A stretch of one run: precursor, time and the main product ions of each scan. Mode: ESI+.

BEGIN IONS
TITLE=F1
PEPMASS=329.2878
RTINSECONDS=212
94.056 9
148.121 100
149.126 5
208.161 75
329.288 82
END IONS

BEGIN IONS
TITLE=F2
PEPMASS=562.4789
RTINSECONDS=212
120.120 32
197.189 25
199.167 28
217.199 40
221.232 41
227.172 50
229.187 23
229.229 24
245.199 32
247.208 22
249.238 100
295.257 43
344.289 55
345.291 28
END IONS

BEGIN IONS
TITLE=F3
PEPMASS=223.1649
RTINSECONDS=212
121.063 9
149.068 100
150.072 22
167.087 6
177.109 26
179.107 3
END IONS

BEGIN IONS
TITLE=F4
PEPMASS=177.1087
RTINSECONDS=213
121.066 7
122.115 4
123.126 5
131.108 6
138.110 7
141.135 6
146.122 5
149.070 100
150.070 6
151.014 4
151.159 5
167.082 7
175.085 4
END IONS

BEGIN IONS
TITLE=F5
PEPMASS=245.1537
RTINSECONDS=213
87.120 8
98.091 17
120.116 100
121.119 16
131.089 14
154.130 62
155.120 10
168.134 10
188.129 14
190.094 14
200.170 9
215.159 17
216.160 18
221.747 15
END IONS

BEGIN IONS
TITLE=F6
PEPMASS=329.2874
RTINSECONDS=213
94.059 7
116.110 7
148.122 100
149.126 7
169.189 6
182.152 8
186.108 6
197.195 6
200.197 6
208.160 50
209.168 12
240.269 7
307.273 7
329.287 79
END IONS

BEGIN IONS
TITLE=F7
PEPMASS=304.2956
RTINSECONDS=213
128.102 8
163.095 7
168.105 7
177.142 11
180.133 7
190.157 14
191.165 14
201.169 7
204.172 13
219.158 9
220.214 11
248.215 38
287.259 7
304.294 100
END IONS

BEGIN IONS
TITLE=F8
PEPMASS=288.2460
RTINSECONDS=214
91.081 6
110.103 9
116.106 4
158.143 10
172.164 17
186.148 40
187.151 10
200.174 15
223.221 6
242.227 100
243.189 5
243.227 13
271.217 5
288.246 40
END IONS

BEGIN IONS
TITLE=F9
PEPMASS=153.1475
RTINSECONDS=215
107.076 4
108.114 6
111.096 3
120.104 7
121.112 4
122.118 9
123.129 14
124.112 4
135.130 24
137.141 4
139.059 4
153.147 100
END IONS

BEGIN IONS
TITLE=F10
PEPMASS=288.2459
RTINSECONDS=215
91.083 15
110.106 30
130.098 17
146.100 16
156.127 14
158.094 15
172.165 22
178.191 19
186.147 61
187.149 22
199.144 23
242.229 100
245.166 62
246.162 17
END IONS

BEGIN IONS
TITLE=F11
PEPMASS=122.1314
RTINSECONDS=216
79.077 9
103.079 6
105.074 7
105.099 100
106.103 10
122.134 34
END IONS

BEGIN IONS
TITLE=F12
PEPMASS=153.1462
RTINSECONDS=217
96.095 3
122.121 4
123.128 16
125.061 3
125.106 3
131.038 2
133.113 3
135.103 5
135.130 38
137.098 3
138.122 2
143.104 5
153.147 100
END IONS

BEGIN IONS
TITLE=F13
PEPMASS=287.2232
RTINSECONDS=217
95.082 5
110.104 13
116.104 9
128.088 5
130.106 11
131.119 7
142.103 5
143.146 5
223.213 5
242.224 12
243.236 5
245.162 19
259.233 6
287.224 100
END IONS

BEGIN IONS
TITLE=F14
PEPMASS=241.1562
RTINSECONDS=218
86.123 7
126.089 8
128.152 6
136.090 7
150.092 5
152.108 26
153.112 10
165.174 6
195.168 7
197.130 7
209.120 100
210.124 16
220.203 10
225.185 10
END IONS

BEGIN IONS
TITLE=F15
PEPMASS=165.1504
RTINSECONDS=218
84.983 36
108.098 15
122.116 17
122.135 18
124.124 15
132.122 12
134.120 7
135.134 25
136.136 10
137.101 10
137.140 9
150.125 11
150.147 5
165.152 100
END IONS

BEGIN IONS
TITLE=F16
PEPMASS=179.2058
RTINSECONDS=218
121.110 2
122.119 8
123.127 31
124.130 2
135.129 2
136.134 1
150.049 1
151.165 1
177.134 1
179.206 100
END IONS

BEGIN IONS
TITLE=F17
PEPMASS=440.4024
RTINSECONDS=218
86.122 18
104.134 24
120.113 6
125.033 13
148.119 7
181.144 7
184.125 100
185.134 8
212.208 7
222.186 8
247.202 6
369.825 7
422.387 6
440.401 77
END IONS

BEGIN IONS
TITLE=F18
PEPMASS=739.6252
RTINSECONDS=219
183.203 11
188.101 22
206.114 29
207.118 9
211.201 6
229.219 100
230.227 8
273.212 55
301.215 12
398.300 18
399.301 9
439.419 22
440.420 11
511.416 18
END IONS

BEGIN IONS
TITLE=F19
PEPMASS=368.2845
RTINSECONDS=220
166.133 18
184.152 41
188.099 10
206.111 14
220.185 8
229.225 23
241.183 9
242.208 9
251.174 100
252.180 12
273.212 30
280.258 9
301.214 21
302.220 26
END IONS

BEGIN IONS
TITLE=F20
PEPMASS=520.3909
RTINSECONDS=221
86.120 4
116.100 4
136.109 4
193.222 3
221.225 4
229.215 4
249.231 7
326.193 4
362.238 3
463.831 36
464.332 25
464.833 7
465.328 4
520.389 100
END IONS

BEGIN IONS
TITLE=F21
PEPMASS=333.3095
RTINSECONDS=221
105.100 5
119.086 4
119.105 10
174.177 45
175.180 12
192.195 6
201.157 6
208.177 4
220.144 6
220.196 100
221.199 21
234.218 8
317.180 10
325.134 4
END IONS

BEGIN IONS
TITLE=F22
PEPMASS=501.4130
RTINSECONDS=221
86.123 9
136.115 100
229.217 48
230.222 15
245.201 7
252.207 10
302.231 11
306.208 9
383.336 19
384.340 13
399.310 23
404.291 9
430.296 9
499.398 21
END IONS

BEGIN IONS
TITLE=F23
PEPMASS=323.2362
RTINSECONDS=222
99.010 18
100.018 4
115.118 4
127.121 5
138.103 4
167.200 5
197.174 6
220.206 5
234.181 5
267.171 5
276.216 4
301.760 4
321.318 6
323.237 100
END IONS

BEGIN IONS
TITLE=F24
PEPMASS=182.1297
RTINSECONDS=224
99.011 12
111.121 16
138.116 27
140.102 16
147.133 13
153.177 33
154.164 9
155.162 18
160.013 14
161.140 11
163.127 17
164.115 19
169.098 9
182.129 100
END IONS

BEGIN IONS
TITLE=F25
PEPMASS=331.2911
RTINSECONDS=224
86.118 12
99.011 100
132.116 18
140.091 14
146.097 19
149.104 18
159.134 47
170.103 27
175.036 25
177.035 29
188.124 81
189.119 13
205.151 51
285.276 40
END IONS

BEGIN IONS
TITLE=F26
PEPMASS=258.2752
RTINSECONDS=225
86.118 74
87.122 4
127.145 15
132.137 100
133.138 8
212.256 8
END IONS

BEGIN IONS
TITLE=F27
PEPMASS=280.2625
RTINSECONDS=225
81.085 3
86.119 3
126.092 3
154.124 11
190.141 4
200.045 3
228.976 3
234.215 1
236.236 3
237.249 2
258.141 2
259.168 2
280.263 100
END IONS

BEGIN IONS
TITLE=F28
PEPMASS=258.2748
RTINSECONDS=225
86.118 56
127.145 15
132.136 100
133.140 5
212.259 5
258.275 5
END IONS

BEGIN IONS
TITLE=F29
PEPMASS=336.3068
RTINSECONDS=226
91.077 4
95.110 4
119.079 10
123.078 16
136.111 100
137.115 5
147.082 5
155.182 5
165.097 39
166.100 3
182.129 98
183.131 12
290.289 3
336.306 4
END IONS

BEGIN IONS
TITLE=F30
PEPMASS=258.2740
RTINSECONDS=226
86.118 73
109.126 4
127.144 17
132.136 100
133.140 4
212.259 6
258.271 7
END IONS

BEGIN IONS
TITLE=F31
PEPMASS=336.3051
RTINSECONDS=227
85.122 4
91.076 8
95.076 4
95.111 6
119.078 11
123.077 15
136.111 85
137.166 3
155.185 4
165.098 48
166.101 5
182.128 100
183.131 5
336.307 4
END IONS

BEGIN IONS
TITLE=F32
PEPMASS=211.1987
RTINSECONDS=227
86.117 14
93.066 1
98.085 6
114.122 2
127.120 1
138.162 2
154.114 5
155.191 1
156.198 1
183.198 5
185.208 1
194.137 1
198.112 1
211.199 100
END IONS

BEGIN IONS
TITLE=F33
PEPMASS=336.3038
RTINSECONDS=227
84.069 10
119.082 12
123.076 11
136.109 78
138.099 10
155.182 10
165.098 32
182.127 100
218.168 13
239.166 8
261.191 8
265.239 9
274.227 9
331.204 16
END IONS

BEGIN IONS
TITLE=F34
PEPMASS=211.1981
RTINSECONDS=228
86.117 19
97.088 1
98.084 6
99.085 1
114.119 4
126.077 1
127.117 1
138.164 1
153.101 1
154.110 2
162.049 1
166.169 1
183.195 6
211.198 100
END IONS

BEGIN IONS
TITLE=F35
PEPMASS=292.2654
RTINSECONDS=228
120.111 100
121.114 8
127.143 6
149.099 3
166.129 89
167.132 11
END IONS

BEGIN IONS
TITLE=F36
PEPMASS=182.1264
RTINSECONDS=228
84.102 11
90.959 11
98.119 13
105.059 100
106.052 12
122.998 11
123.119 18
124.078 12
147.075 21
151.119 12
153.178 32
155.161 15
165.146 14
182.128 99
END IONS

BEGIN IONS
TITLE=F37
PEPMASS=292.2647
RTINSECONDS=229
120.110 78
121.114 7
127.144 12
166.128 100
167.131 11
END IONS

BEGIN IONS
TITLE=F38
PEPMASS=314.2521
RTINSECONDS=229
99.107 8
120.108 12
186.139 8
188.105 9
189.121 6
197.181 6
214.119 9
216.131 10
227.166 6
242.150 16
262.075 8
271.160 11
289.169 7
314.253 100
END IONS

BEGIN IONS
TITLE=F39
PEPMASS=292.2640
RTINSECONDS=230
120.110 85
121.114 4
127.144 12
166.127 100
167.131 15
END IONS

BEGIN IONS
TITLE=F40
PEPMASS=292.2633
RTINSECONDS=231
112.051 14
120.108 45
127.146 14
133.095 11
166.125 100
188.164 13
189.145 12
214.051 13
217.080 12
233.187 24
245.165 19
279.703 15
290.272 12
292.268 17
END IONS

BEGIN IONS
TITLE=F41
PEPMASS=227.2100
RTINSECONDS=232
80.069 4
113.067 1
119.116 2
121.106 16
122.109 2
139.121 5
157.138 3
171.142 2
181.142 2
186.174 2
197.152 4
211.176 7
212.178 5
227.210 100
END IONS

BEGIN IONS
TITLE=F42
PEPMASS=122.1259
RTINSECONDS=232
79.073 52
94.090 12
105.094 100
105.905 6
105.955 5
106.095 10
122.127 16
END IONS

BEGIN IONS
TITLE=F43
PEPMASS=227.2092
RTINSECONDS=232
80.068 2
119.113 5
121.105 25
139.121 10
142.112 2
171.150 2
183.137 2
186.167 2
196.142 3
197.158 5
210.191 3
211.179 2
212.180 8
227.209 100
END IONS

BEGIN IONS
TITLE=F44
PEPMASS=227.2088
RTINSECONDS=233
86.116 10
112.057 8
119.115 7
121.106 32
125.095 13
128.100 9
139.113 9
167.047 8
171.144 7
181.140 28
182.203 9
211.166 14
212.179 10
227.209 100
END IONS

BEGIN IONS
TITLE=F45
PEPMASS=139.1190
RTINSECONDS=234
81.049 2
93.064 4
95.076 3
108.083 4
109.100 11
110.080 4
121.103 35
122.112 3
125.087 4
139.120 100
END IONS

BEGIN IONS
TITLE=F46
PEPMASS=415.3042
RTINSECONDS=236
104.085 3
107.109 11
119.112 100
120.115 9
135.111 15
END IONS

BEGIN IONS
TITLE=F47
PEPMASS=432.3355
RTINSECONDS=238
81.052 5
83.066 5
91.069 4
107.108 17
119.112 100
120.113 6
129.083 14
135.111 59
136.115 10
147.096 7
274.182 4
281.203 11
282.210 5
415.302 15
END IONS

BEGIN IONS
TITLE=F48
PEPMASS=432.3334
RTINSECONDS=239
105.092 6
107.108 8
119.111 100
129.083 12
135.111 41
147.098 7
175.008 7
211.191 6
219.166 8
281.195 8
353.174 6
394.251 6
415.304 8
430.443 6
END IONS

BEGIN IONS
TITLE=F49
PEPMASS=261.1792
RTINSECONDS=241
86.108 9
107.072 12
134.090 14
147.025 9
167.059 13
184.069 10
187.085 20
194.056 14
199.131 10
201.147 14
206.161 10
219.155 21
250.179 15
261.180 100
END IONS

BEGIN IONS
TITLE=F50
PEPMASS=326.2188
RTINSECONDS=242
86.113 22
140.078 27
159.095 15
166.090 19
167.093 52
185.109 95
186.117 16
213.112 21
244.182 22
280.205 75
281.201 36
286.350 12
303.188 12
326.219 100
END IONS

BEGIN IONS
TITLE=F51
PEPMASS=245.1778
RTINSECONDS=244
100.095 13
120.104 64
121.101 13
126.109 17
142.043 10
154.110 21
155.105 21
181.131 11
182.087 11
184.206 13
191.062 10
226.234 19
227.217 16
245.175 100
END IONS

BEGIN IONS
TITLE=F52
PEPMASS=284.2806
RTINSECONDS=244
79.080 5
86.113 61
97.119 14
107.105 4
132.127 100
135.144 11
136.152 5
137.082 4
185.152 5
219.060 5
238.151 6
238.263 10
250.192 9
284.279 6
END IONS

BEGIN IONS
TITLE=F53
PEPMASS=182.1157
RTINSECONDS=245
84.979 6
101.961 7
108.980 7
127.151 16
132.001 7
133.096 10
150.009 6
153.166 24
155.146 21
159.078 6
165.136 6
169.088 15
179.117 9
182.118 100
END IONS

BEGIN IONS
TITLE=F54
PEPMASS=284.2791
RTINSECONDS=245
86.113 92
87.116 7
93.090 4
95.107 5
107.107 5
132.128 100
133.134 16
135.142 20
136.147 6
155.010 6
179.187 5
211.057 4
238.271 9
241.170 6
END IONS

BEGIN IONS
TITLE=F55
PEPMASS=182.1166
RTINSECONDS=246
97.117 8
110.078 8
121.084 8
123.064 8
135.116 17
138.090 13
138.134 9
153.136 9
153.165 49
155.077 16
155.146 19
164.097 10
166.135 9
182.116 100
END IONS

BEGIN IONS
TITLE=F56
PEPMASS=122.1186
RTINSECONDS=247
80.065 8
100.962 9
105.057 6
105.089 100
117.018 7
122.117 27
END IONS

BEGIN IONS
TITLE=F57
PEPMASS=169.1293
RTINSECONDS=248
74.994 11
107.090 9
110.054 10
111.140 7
126.007 9
137.098 18
140.061 7
141.075 7
141.128 9
145.069 9
151.109 11
154.087 13
166.097 10
169.130 100
END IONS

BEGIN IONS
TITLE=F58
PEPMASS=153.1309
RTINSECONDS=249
110.092 7
111.063 8
122.108 8
123.115 16
135.054 5
135.088 8
135.118 27
141.071 8
150.984 8
153.129 100
END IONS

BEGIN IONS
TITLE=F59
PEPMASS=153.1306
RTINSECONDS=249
83.087 13
107.079 12
110.104 9
111.061 10
121.041 7
121.100 11
122.104 7
123.068 9
123.113 33
128.130 10
135.096 5
135.116 34
136.118 10
153.128 100
END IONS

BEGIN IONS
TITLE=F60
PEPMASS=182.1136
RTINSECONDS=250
123.109 55
126.056 43
127.156 33
131.029 44
138.082 43
141.096 32
141.150 34
141.982 51
152.132 36
153.167 100
155.143 62
160.083 67
164.096 62
169.088 64
END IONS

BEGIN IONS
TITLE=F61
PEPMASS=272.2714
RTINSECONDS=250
90.072 11
107.067 12
118.108 100
129.088 13
155.169 20
160.105 15
197.174 13
211.184 18
226.189 16
226.240 12
227.247 14
233.176 28
240.114 12
270.329 11
END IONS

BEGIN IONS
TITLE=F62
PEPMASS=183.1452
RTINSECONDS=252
113.091 29
116.002 27
121.002 27
122.106 22
127.157 26
152.094 23
154.166 35
155.143 80
164.098 21
165.130 33
165.156 22
170.118 22
173.098 26
183.148 100
END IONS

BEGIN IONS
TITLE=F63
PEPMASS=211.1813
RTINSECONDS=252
86.095 2
86.112 13
98.076 11
114.111 3
115.062 1
138.150 3
140.168 1
151.091 2
154.100 5
155.183 2
165.168 1
167.057 2
183.183 13
211.181 100
END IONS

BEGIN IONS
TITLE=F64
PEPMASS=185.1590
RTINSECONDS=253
112.132 34
113.134 21
141.136 33
143.983 24
150.162 23
152.082 21
152.094 21
156.141 42
159.052 21
166.105 35
168.127 28
173.098 22
175.113 21
185.160 100
END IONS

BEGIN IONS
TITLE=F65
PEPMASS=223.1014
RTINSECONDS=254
102.988 42
120.107 46
121.109 45
131.010 39
169.064 40
178.130 45
180.974 40
191.032 82
192.034 30
197.010 75
208.065 40
209.047 100
219.100 34
223.101 75
END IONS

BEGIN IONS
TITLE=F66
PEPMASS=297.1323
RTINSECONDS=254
86.109 37
97.117 37
116.090 55
155.139 39
176.952 35
188.998 36
193.027 36
211.043 43
230.155 37
247.164 53
257.295 93
267.045 68
283.083 100
295.209 65
END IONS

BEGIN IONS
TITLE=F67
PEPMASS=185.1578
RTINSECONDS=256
85.092 11
85.116 10
86.111 21
95.078 11
112.128 9
138.084 10
148.987 10
152.064 10
157.162 10
161.994 10
170.103 12
179.976 19
181.153 15
185.157 100
END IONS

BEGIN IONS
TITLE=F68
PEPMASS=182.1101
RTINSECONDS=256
83.074 18
99.070 11
121.105 12
123.079 22
125.074 16
127.141 19
131.075 13
138.090 12
153.161 63
155.146 30
158.001 15
163.119 17
164.098 35
182.110 100
END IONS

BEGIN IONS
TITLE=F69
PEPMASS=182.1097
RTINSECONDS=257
84.093 7
106.015 7
113.084 7
117.079 9
128.148 7
138.106 8
139.105 9
153.166 15
154.167 13
155.141 25
163.112 12
168.005 8
169.083 18
182.111 100
END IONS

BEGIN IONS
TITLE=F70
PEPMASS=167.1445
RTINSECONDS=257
81.081 9
84.969 54
98.007 13
120.096 47
121.094 52
123.111 11
124.105 10
125.084 9
137.124 17
139.014 10
139.142 27
144.019 40
145.005 13
167.147 100
END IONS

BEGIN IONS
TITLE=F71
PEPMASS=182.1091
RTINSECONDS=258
84.096 12
111.100 12
113.070 10
125.100 15
127.145 10
140.096 18
153.160 20
155.065 11
155.140 31
156.083 12
163.108 13
164.098 12
169.082 26
182.107 100
END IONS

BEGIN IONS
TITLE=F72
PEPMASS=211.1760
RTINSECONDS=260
86.108 12
93.056 1
98.073 5
110.065 1
112.046 1
114.109 2
115.109 1
121.087 1
138.149 3
154.093 2
155.176 1
169.116 1
183.174 6
211.175 100
END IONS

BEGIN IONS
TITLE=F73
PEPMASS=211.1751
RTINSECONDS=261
84.971 1
86.108 11
97.112 1
98.075 4
114.107 1
138.143 2
141.114 1
146.049 1
154.095 4
155.174 2
183.177 5
189.111 1
189.127 1
211.175 100
END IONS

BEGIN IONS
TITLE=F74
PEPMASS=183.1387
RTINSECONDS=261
86.108 35
98.110 27
111.113 21
127.139 39
138.086 24
155.139 100
155.179 21
158.997 28
159.992 48
160.079 24
162.029 23
164.093 28
165.046 29
183.139 99
END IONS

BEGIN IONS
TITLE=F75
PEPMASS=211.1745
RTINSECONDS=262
86.108 13
98.074 5
114.109 4
121.091 1
138.145 8
139.148 1
153.087 2
154.099 5
155.173 1
167.028 2
183.175 7
188.025 1
209.149 1
211.175 100
END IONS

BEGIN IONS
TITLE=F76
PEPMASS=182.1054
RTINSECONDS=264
77.015 6
97.092 8
98.070 7
109.088 8
117.022 12
124.057 14
125.086 9
134.075 9
137.119 7
138.093 20
151.134 11
154.165 8
165.117 11
182.103 100
END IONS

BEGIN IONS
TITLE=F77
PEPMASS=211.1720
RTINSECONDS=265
84.044 2
86.106 11
98.070 4
114.105 3
127.105 2
138.146 7
154.093 6
155.096 1
155.177 2
164.087 2
167.044 2
183.172 5
191.021 1
211.172 100
END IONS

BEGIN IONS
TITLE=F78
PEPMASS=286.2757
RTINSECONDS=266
81.080 10
86.107 94
87.110 19
110.083 9
115.102 6
120.094 7
132.118 100
133.088 8
133.118 18
229.277 6
237.063 6
253.109 7
281.899 7
284.146 6
END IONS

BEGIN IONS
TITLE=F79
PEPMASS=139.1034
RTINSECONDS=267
80.059 6
96.080 3
104.057 4
108.087 3
109.089 18
116.982 3
121.088 20
139.103 100
END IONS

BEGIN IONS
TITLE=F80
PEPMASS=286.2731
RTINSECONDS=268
81.080 5
85.113 4
86.106 77
95.095 5
132.118 100
133.121 8
155.163 10
240.262 3
END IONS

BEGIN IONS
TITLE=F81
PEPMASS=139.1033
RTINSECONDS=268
80.056 7
83.070 5
98.071 4
108.079 10
109.090 19
110.094 4
116.014 5
120.098 5
121.089 17
139.102 100
END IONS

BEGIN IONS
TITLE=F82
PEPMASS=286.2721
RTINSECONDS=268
81.078 10
86.105 99
95.097 14
110.076 12
116.082 7
132.117 100
133.121 16
201.081 6
203.132 6
240.264 6
244.152 6
250.159 6
259.127 7
275.193 9
END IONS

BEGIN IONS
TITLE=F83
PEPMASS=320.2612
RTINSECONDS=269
81.079 3
95.097 4
120.094 98
121.096 13
149.079 5
155.161 7
166.106 100
167.110 11
END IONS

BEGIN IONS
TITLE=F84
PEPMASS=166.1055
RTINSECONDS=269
84.967 27
91.067 10
98.953 8
109.013 8
120.093 100
121.095 11
125.999 7
135.103 8
139.005 8
139.140 41
144.013 8
149.078 7
149.124 10
166.105 28
END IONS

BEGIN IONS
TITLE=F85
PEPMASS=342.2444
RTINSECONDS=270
86.102 6
173.037 5
188.092 14
229.172 4
235.129 4
250.189 4
277.133 4
289.820 4
301.074 4
303.153 5
321.132 4
330.216 6
340.162 4
342.245 100
END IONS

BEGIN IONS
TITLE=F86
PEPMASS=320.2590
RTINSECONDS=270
120.094 87
121.097 5
155.161 7
166.105 100
167.108 11
END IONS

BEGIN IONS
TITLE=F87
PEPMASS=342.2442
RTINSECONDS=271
110.084 11
161.081 13
188.087 14
198.031 10
224.146 11
227.125 11
258.166 9
273.095 10
276.691 9
317.158 10
323.293 11
326.237 11
330.712 13
342.244 100
END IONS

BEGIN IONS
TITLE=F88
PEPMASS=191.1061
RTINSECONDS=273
98.998 5
121.977 5
152.084 4
155.991 4
165.088 6
166.091 7
175.073 2
181.095 5
187.046 5
189.088 29
191.105 100
END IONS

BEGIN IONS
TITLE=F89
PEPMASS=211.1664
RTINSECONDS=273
81.077 1
86.105 18
98.069 6
100.997 1
110.084 1
114.103 3
137.070 1
138.139 4
153.084 1
154.090 6
155.170 4
183.170 11
184.170 3
211.166 100
END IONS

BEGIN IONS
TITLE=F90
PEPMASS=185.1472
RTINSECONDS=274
86.104 26
111.127 25
114.096 16
128.964 15
133.053 14
143.972 24
157.151 15
158.074 16
162.986 16
166.068 14
172.048 16
182.105 16
183.113 17
185.147 100
END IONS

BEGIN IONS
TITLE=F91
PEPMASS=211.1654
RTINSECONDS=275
86.104 8
98.068 12
114.101 4
130.050 1
138.141 6
153.079 2
154.088 5
155.097 3
155.171 3
165.153 1
183.169 13
184.170 2
189.101 3
211.165 100
END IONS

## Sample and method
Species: Escherichia coli
MS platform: maXis 4G
Sample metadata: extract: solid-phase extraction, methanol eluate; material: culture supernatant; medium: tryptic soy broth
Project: AMG Bloom Attack
Tags: bacteria, cultures, bloom
